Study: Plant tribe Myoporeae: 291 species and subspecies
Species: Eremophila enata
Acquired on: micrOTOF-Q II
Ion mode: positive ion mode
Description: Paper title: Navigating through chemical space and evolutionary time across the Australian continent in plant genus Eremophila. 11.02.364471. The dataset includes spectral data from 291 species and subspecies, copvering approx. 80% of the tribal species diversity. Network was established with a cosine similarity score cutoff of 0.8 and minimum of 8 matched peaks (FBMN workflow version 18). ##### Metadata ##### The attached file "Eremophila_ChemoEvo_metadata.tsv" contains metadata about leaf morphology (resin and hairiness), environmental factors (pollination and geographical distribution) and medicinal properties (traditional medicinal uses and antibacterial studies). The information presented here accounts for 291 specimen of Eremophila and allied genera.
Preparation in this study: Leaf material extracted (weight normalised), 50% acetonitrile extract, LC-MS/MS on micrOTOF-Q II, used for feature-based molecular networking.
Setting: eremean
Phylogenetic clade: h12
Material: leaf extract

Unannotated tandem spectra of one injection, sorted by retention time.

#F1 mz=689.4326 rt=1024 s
133.1035 18
213.1137 7
241.1824 5
275.2157 5
283.2122 7
285.2214 5
301.2148 8
303.2268 100
304.2296 23
305.2220 6
317.2681 5
318.2099 5
321.2361 6
333.1999 6
334.2092 7
335.2202 8
337.2393 14
339.2485 7
351.2180 6
353.2136 6
369.2198 16
370.2700 5
386.1469 5
387.2401 62
388.2435 13
653.4493 5
655.4628 5
671.4462 8

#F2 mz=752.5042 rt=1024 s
301.2136 5
303.2290 6
319.2273 10
321.2397 5
337.2409 8
373.7195 4
381.2534 5
531.3146 4
639.4612 12
639.5539 7
657.4658 100
657.6557 7
657.7722 5
658.4807 49
659.4778 11
660.4672 4
699.5360 6
717.4984 41
718.4849 22
719.4868 9
733.9709 5

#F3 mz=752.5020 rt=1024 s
133.1005 5
285.2124 5
301.2079 5
303.2180 4
319.2309 13
337.2347 8
355.2472 6
430.2170 4
620.4443 4
621.4432 5
639.4603 12
640.4810 6
657.4699 100
658.4783 37
659.4659 14
659.5757 5
699.4850 4
700.5250 4
717.4831 58
718.4797 20
718.6024 7
718.6780 4
719.4987 8
719.6402 5

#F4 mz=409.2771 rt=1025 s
93.0688 10
95.0844 21
97.0635 11
107.0838 25
109.0984 24
121.1009 17
123.1171 34
131.0816 11
133.0982 20
135.1161 15
145.1015 11
147.1196 10
149.1330 14
150.1318 11
155.0878 10
159.1191 12
161.1349 18
163.1480 10
173.1297 15
175.1442 16
189.1631 13
193.1633 12
234.1574 10
257.2231 10
285.2249 25
303.2280 100
304.2325 31
321.2382 21

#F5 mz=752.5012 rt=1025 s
137.1389 2
301.2100 6
303.2353 3
317.1855 2
319.2241 17
320.2233 5
337.2453 5
338.2852 2
355.2454 5
621.4313 3
622.4146 2
639.4634 15
640.4510 8
641.4545 3
645.4824 3
657.4708 100
657.6690 3
658.4703 40
659.4000 4
659.4733 9
699.4780 4
700.4392 3
700.4951 2
717.4842 50
718.4916 24
719.4990 6
737.3555 2

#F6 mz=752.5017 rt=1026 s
133.0966 3
159.1246 2
285.2161 4
301.2246 4
319.2292 10
337.2319 14
338.2364 4
339.2605 2
355.2403 3
356.2471 4
417.2309 2
488.3214 3
621.4438 4
621.4927 4
639.4570 13
639.5524 3
640.4577 5
657.4699 100
657.6611 4
657.7468 2
658.4650 53
659.4684 10
699.4574 3
717.4940 39
718.4870 25
719.4847 6
720.6063 2
735.5273 2

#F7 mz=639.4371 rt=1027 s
127.1086 17
131.0876 10
133.1028 27
135.1119 7
145.0977 8
157.1009 7
161.1320 11
187.1431 10
203.1374 7
255.2081 29
267.2066 9
273.2186 32
283.1993 20
285.2222 54
286.2266 10
301.2131 81
302.2157 15
303.2321 38
303.2845 8
319.2313 11
585.4243 7
591.4332 27
592.4396 12
603.4396 100
604.4410 60
605.4279 18
621.4437 73
622.4520 41

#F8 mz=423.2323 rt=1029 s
95.0824 20
105.0722 7
107.0803 6
121.0742 5
121.0991 11
133.1004 100
134.1027 9
145.0956 12
146.0975 7
147.1132 9
169.0993 6
173.1279 5
185.1291 11
193.1121 6
199.1548 5
227.1846 10
255.2088 47
256.2126 12
265.1975 7
283.2023 12
301.2140 24

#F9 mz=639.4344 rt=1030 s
109.0985 6
127.1126 13
133.1003 25
145.0996 6
161.1318 5
233.1507 6
247.1584 6
255.2049 13
257.2259 6
267.2117 8
273.2200 23
274.2194 6
283.2087 19
285.2217 37
286.2258 7
301.2150 49
302.2110 12
303.2286 15
304.2307 6
319.2376 6
321.2310 8
591.4352 21
592.4442 12
603.4323 100
604.4387 48
605.4594 14
621.4460 55
622.4529 24

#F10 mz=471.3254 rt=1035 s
95.0842 14
121.0953 11
133.1017 32
145.0972 9
147.0394 15
147.1187 9
149.1315 8
159.1128 14
161.1280 8
171.1129 7
173.1296 8
177.1582 9
187.1456 12
189.1662 9
193.1558 7
201.1646 19
203.1717 10
205.1504 12
219.1729 8
249.1503 11
257.1887 15
259.1704 13
303.2262 100
407.3201 24
425.3492 9
435.3222 11
453.3341 12
454.3353 8

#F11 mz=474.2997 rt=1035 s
81.0702 4
83.0829 2
95.0854 4
109.1014 3
119.0849 2
133.0985 44
134.1015 3
135.1156 3
147.1174 3
150.1171 2
161.1300 5
175.2124 2
189.1269 3
189.1623 2
209.1510 3
229.1854 2
236.1520 5
243.1739 3
257.1884 13
257.2168 10
285.2166 5
303.2312 100
304.2339 20
304.3544 2
305.2321 2
437.3205 3
439.3265 2
456.3622 3

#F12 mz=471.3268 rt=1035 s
83.0834 7
109.0993 10
119.0844 6
121.0967 8
133.1005 48
147.0465 18
147.1150 11
161.1321 13
163.1471 7
177.1622 7
187.1501 10
189.1615 9
191.1785 6
201.1624 13
203.1380 6
203.1731 6
207.1696 8
245.1445 7
257.1905 12
267.2146 6
285.2178 11
303.2306 100
407.3274 22
408.3281 7
425.3420 13
426.3424 6
435.3220 12
453.3354 8

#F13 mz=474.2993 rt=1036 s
81.0683 2
95.0845 5
107.0833 2
109.0988 3
119.0840 2
133.1003 39
134.1001 5
135.1157 2
147.0435 3
147.1128 2
161.1299 3
189.1246 2
189.1574 2
195.1387 4
201.1630 2
207.1360 5
229.1937 3
236.1414 3
247.1691 2
257.1949 7
258.1928 2
285.2189 9
303.2296 100
304.2339 22
305.2356 3

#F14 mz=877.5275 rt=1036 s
133.1018 11
134.1010 2
303.2295 100
303.3314 3
304.2332 20
439.2838 4

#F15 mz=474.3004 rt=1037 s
81.0723 2
95.0853 5
109.0993 3
133.1000 39
134.1079 3
135.1152 4
147.1154 3
159.1157 2
161.1286 3
189.1261 2
195.1357 4
207.1373 5
209.1498 3
229.1939 4
257.1874 8
267.2062 2
285.2183 5
303.2297 100
304.2334 20

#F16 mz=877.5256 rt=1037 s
133.1002 11
303.2303 100
304.2324 19
439.2826 2

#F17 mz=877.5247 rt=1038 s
133.0993 12
303.2292 100
304.2321 19
439.2846 3

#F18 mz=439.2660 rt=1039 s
71.0885 3
81.0705 2
93.0657 3
95.0828 13
105.0688 4
107.0837 2
121.0999 2
133.1007 100
134.1018 6
134.1368 3
135.1063 5
145.0986 4
147.1147 3
161.1340 4
177.1269 4
187.1463 2
189.1637 2
196.1461 2
201.1685 2
207.1441 4
229.1501 2
239.0194 3
263.8094 2
267.2155 3
285.2140 3
286.2225 2
303.2282 37
304.2287 10

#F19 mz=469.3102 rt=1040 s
95.0843 23
107.0857 30
133.1012 54
147.0434 79
147.1121 22
149.1333 26
161.1355 25
163.1432 24
175.1416 22
177.1589 45
189.1671 57
201.1591 26
203.1755 27
205.1612 47
217.1557 32
219.1671 27
219.2138 22
231.1732 31
233.1523 35
235.1652 37
271.1989 39
405.3163 23
407.3269 45
423.3279 100
424.3315 26
424.4081 28
435.3347 21
453.3301 41

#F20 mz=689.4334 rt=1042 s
133.1028 11
181.1205 3
199.0956 4
207.1557 6
285.2130 3
299.1877 3
301.2208 3
303.2305 100
304.2307 18
305.2346 4
316.1884 3
319.2212 5
320.2306 3
321.2178 4
333.1935 6
335.2214 5
339.2460 7
349.1951 3
351.2259 5
352.2114 3
369.2299 9
387.2341 52
388.2342 16
504.2437 3
637.4089 3
653.4555 4
671.4495 9
672.4593 7

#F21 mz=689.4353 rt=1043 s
133.1009 10
134.1079 4
153.1341 3
199.0949 5
199.1293 4
213.1170 6
257.1727 4
285.2111 8
293.1736 4
299.2003 3
303.2314 100
304.2314 23
305.2310 4
315.1915 4
317.2064 3
319.2173 5
321.2381 5
333.2004 10
335.2203 4
339.2543 4
351.2201 9
369.2247 10
387.2330 45
388.2320 18
653.3970 6
656.4531 3
671.4445 5
672.4037 3

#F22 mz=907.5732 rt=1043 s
303.2276 18
469.3259 100
470.3325 31
471.3421 5

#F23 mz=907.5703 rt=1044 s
133.0999 2
212.2674 3
303.2314 13
304.2412 3
446.3324 3
469.3266 100
469.4881 4
470.3331 36
471.3401 5

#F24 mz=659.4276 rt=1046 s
119.0816 5
127.1057 7
128.1076 6
133.0995 16
177.0388 7
209.1666 6
213.1131 10
217.1017 6
249.1101 6
273.2238 11
283.2091 5
284.2087 6
303.2333 100
304.2287 26
317.2212 6
319.2314 6
321.2050 18
321.2399 13
339.2343 29
340.2410 7
357.2373 19
358.2428 13
605.4121 9
621.4401 6
623.4221 10
640.4749 6
641.4617 6
642.4818 8

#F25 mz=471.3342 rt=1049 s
95.0840 2
121.0978 2
133.0984 3
147.1150 2
175.1501 4
177.1611 2
187.1445 3
189.1589 7
190.1641 5
191.1735 3
201.1668 3
205.1532 6
217.1566 6
218.1586 2
219.1693 3
233.1523 6
235.1706 4
247.1688 2
271.2092 2
405.3233 2
406.3136 3
407.3256 8
408.3295 3
423.3233 12
424.3234 5
425.3429 5
469.3280 100
471.3380 16

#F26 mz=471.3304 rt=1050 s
95.0826 3
109.1049 4
119.0856 5
121.0999 3
133.0973 5
163.1454 4
177.1228 5
177.1628 6
187.1483 5
189.1574 9
201.1642 8
203.1764 3
205.1557 14
207.1741 4
217.1544 5
219.1750 8
233.1525 16
247.1624 4
407.3272 12
408.3375 4
423.3233 11
424.3207 10
425.3444 9
426.3421 3
426.3913 3
453.3232 4
469.3269 100
471.3332 21

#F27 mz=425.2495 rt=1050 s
81.0691 8
95.0854 14
105.0653 12
107.0849 5
109.1002 7
115.0731 6
133.0998 100
134.0982 7
135.1117 4
136.1127 4
145.0997 4
147.1164 7
157.1213 4
159.1145 5
161.1263 8
163.1124 6
173.1294 6
189.1594 5
190.1276 4
195.1369 6
207.1341 5
209.1567 7
247.1683 5
267.2114 4
285.2244 8
303.2304 63
303.3590 7
304.2298 14

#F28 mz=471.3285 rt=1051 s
95.0846 12
109.0987 5
119.0856 9
121.0987 5
133.0990 6
135.1192 5
147.0456 7
173.1324 10
177.1625 15
189.1633 23
190.1636 7
201.1637 10
205.1573 18
207.1703 7
217.1553 8
219.1769 14
231.1803 5
233.1495 13
247.1675 9
407.3218 21
408.3342 9
423.3246 8
424.3272 11
425.3347 19
426.3564 6
453.3325 8
454.3377 6
469.3266 100

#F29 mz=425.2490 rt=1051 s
81.0670 8
83.0837 3
91.0538 3
93.0707 4
95.0844 13
105.0677 6
107.0842 6
109.0979 10
133.0998 100
134.1036 9
135.1180 3
145.0995 5
147.1159 9
149.1249 3
153.1228 3
159.1134 4
161.1320 4
173.1302 4
189.1259 3
189.1581 5
195.1381 3
207.1368 8
209.1502 6
247.1652 4
257.1862 6
285.2234 9
303.2298 63
304.2348 13

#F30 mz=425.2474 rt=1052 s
91.0559 3
93.0686 4
95.0847 16
105.0671 6
107.0846 7
109.1006 10
119.0848 5
121.0972 3
133.0995 100
134.1062 12
135.1148 4
145.1002 3
147.1169 11
161.1264 6
173.1279 5
187.1526 3
189.1243 4
195.1387 5
207.1344 5
209.1472 4
229.1539 4
247.1644 3
257.1931 3
285.2190 8
286.2295 4
303.2306 66
303.3362 2
304.2326 15

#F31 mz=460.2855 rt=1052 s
93.0671 3
95.0866 3
105.0715 2
109.1010 2
133.0998 38
134.1037 4
135.1172 2
147.1138 4
161.1321 4
173.1291 6
175.1520 2
189.1253 4
207.1360 4
209.1471 3
221.1526 2
229.1918 9
257.1863 18
258.1845 4
285.2241 5
303.2289 100
304.2306 23
304.2962 3

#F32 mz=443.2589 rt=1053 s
81.0674 3
93.0707 3
95.0860 8
105.0299 5
107.0866 6
109.0989 6
115.0731 9
133.0997 35
133.1446 4
135.1155 8
147.1260 6
161.1277 5
169.1141 5
173.1302 14
189.1620 6
195.1347 4
209.1499 3
229.1949 9
230.1946 3
239.1651 4
247.1665 4
257.1899 26
258.1931 12
273.2144 4
285.2199 8
303.2321 100
303.3374 3
304.2350 18

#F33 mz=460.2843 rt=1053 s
81.0680 3
95.0835 5
99.0798 3
107.0839 2
109.0998 2
115.0744 3
123.1187 2
133.0993 28
134.1039 5
135.1158 6
147.1153 5
161.1279 3
173.1344 3
189.1237 2
191.1399 2
195.1395 3
207.1356 4
209.1544 3
229.1924 7
257.1874 20
258.1902 6
267.2079 3
267.2467 2
285.2181 6
286.2203 2
303.2287 100
304.2321 22
305.2359 3

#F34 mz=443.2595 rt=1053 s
79.0506 4
95.0857 8
96.0931 4
107.0855 5
115.0756 4
116.1277 4
119.0829 5
123.1132 4
133.0983 43
134.1201 5
135.1174 9
147.1218 9
149.0923 4
153.1242 4
161.1332 6
173.1314 14
174.1563 5
181.1163 4
187.1532 7
195.1346 5
207.1315 8
229.1948 16
257.1898 36
258.1875 5
269.2198 4
285.2164 10
303.2295 100
304.2399 22

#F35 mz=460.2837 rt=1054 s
95.0845 6
105.0694 3
107.0845 3
109.1006 4
133.1004 32
134.1032 3
135.1140 8
147.1124 4
161.1318 8
169.1195 3
173.1328 3
187.1537 2
195.1366 5
207.1379 5
209.1514 5
229.1956 7
257.1875 19
258.1887 6
267.2132 3
285.2216 7
286.2201 3
303.2297 100
304.2358 24
305.2394 2

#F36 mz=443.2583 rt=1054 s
81.0678 4
95.0838 6
105.0690 4
109.1001 9
115.0741 5
123.1203 7
133.0992 45
135.1156 6
147.1160 14
161.1336 12
169.1152 4
173.1267 14
187.1479 7
189.1193 4
189.1646 4
195.1333 9
199.1404 5
207.1386 12
209.1588 6
227.1805 4
229.1918 19
229.2315 6
247.1592 4
257.1900 44
258.1921 15
285.2275 7
303.2300 100
304.2354 24

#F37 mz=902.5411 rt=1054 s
133.1015 3
303.2290 100
304.2326 25
304.3373 3
305.2376 2
321.2390 11
425.2632 12
426.2567 6
442.2934 3
443.2756 47
444.2841 10
445.2818 2
460.3023 32
461.3008 8
462.3039 3

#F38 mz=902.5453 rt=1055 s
303.2300 100
304.2309 17
305.2352 2
321.2479 7
322.2786 3
425.2590 11
426.2585 4
442.2961 2
443.2757 39
444.2831 8
460.3010 26
461.2978 12
462.3141 2

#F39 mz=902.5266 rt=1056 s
134.0971 2
209.1724 2
285.2258 3
303.2283 100
303.3382 2
304.2331 21
305.2359 2
321.2417 13
407.2762 3
425.2684 12
426.2788 5
427.2751 3
442.2970 4
443.2748 47
444.2736 13
445.2796 4
459.2928 3
460.3029 26
461.3028 7
478.7202 2
658.5731 2

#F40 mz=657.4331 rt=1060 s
123.1147 7
133.0969 9
207.1352 6
223.1719 6
257.2358 7
271.2170 6
273.2332 8
285.2214 9
289.2138 10
289.2592 8
301.2138 12
303.2281 39
304.2335 9
317.2121 10
319.2222 10
321.2382 31
321.3095 7
335.2259 10
335.2828 6
336.2146 6
337.2646 11
339.2481 100
340.2526 20
357.2190 6
593.5222 7
623.5529 7
637.4055 6
638.4344 7

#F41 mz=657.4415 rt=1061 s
133.1028 4
149.1367 4
193.1175 3
207.1348 3
257.2101 3
275.1950 3
285.2159 8
299.1985 4
301.2122 10
302.2020 3
303.2298 40
304.2306 10
305.2387 6
317.2154 11
318.2087 4
319.2206 5
320.2265 3
321.2370 29
322.2428 6
323.2537 3
323.3112 3
335.2146 11
339.2526 100
340.2538 32
357.2272 5
444.8705 3
637.4637 4
638.4408 4

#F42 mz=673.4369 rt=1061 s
83.0812 3
95.0898 3
149.1619 3
257.2502 3
285.2198 3
286.2308 2
299.2402 2
301.2121 3
303.2345 19
304.2320 4
317.1981 5
317.2516 3
318.2061 3
319.2316 3
320.2124 3
321.2380 22
322.2511 7
325.2614 2
335.2239 3
335.2515 4
339.2529 100
340.2548 23
607.4542 2
655.4410 3

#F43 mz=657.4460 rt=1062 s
123.1124 3
127.1112 3
273.2245 3
275.2292 3
285.2266 4
301.2204 2
303.2298 35
304.2343 5
317.2119 4
319.2207 4
321.2372 19
322.2372 3
335.2151 6
337.2398 2
339.2515 100
340.2521 22
341.2580 3

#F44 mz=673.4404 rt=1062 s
273.2206 2
285.2239 4
289.2485 2
303.2298 16
304.2331 4
317.2090 7
319.2234 3
321.2382 16
322.2498 3
335.2262 2
339.2515 100
340.2528 19

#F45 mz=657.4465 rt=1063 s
123.1165 2
257.2265 2
285.2162 3
301.2150 3
303.2289 29
304.2355 6
317.2090 3
319.2292 2
321.2422 22
322.2433 6
335.2137 2
339.2508 100
340.2545 26
340.3300 3
357.2267 3

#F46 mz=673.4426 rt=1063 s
285.2168 3
303.2303 16
304.2336 4
317.2134 3
319.2220 3
321.2383 16
322.2345 5
335.2247 2
339.2508 100
340.2563 17
341.2565 2

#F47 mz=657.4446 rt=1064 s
123.1161 3
133.0970 3
285.2286 4
301.2126 2
303.2309 29
304.2349 5
321.2404 23
322.2502 4
339.2502 100
340.2553 21
341.2617 3
357.2279 3

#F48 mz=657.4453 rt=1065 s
123.1143 2
133.0983 3
285.2206 3
303.2283 25
304.2331 5
321.2400 23
322.2444 4
339.2516 100
340.2534 21
341.2451 4

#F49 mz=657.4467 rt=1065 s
123.1160 3
127.1122 2
285.2197 4
301.2198 2
303.2303 27
304.2309 5
321.2400 18
322.2413 5
339.2504 100
340.2563 20
341.2630 2
357.2210 2

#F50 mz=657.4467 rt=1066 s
285.2204 3
303.2296 23
304.2292 3
319.2244 3
321.2394 19
322.2458 5
339.2510 100
340.2531 21
341.2561 2

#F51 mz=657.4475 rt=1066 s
133.0984 2
247.1735 2
285.2200 4
303.2298 20
304.2329 3
319.2260 2
321.2403 22
322.2432 5
339.2509 100
340.2549 21
341.2530 3
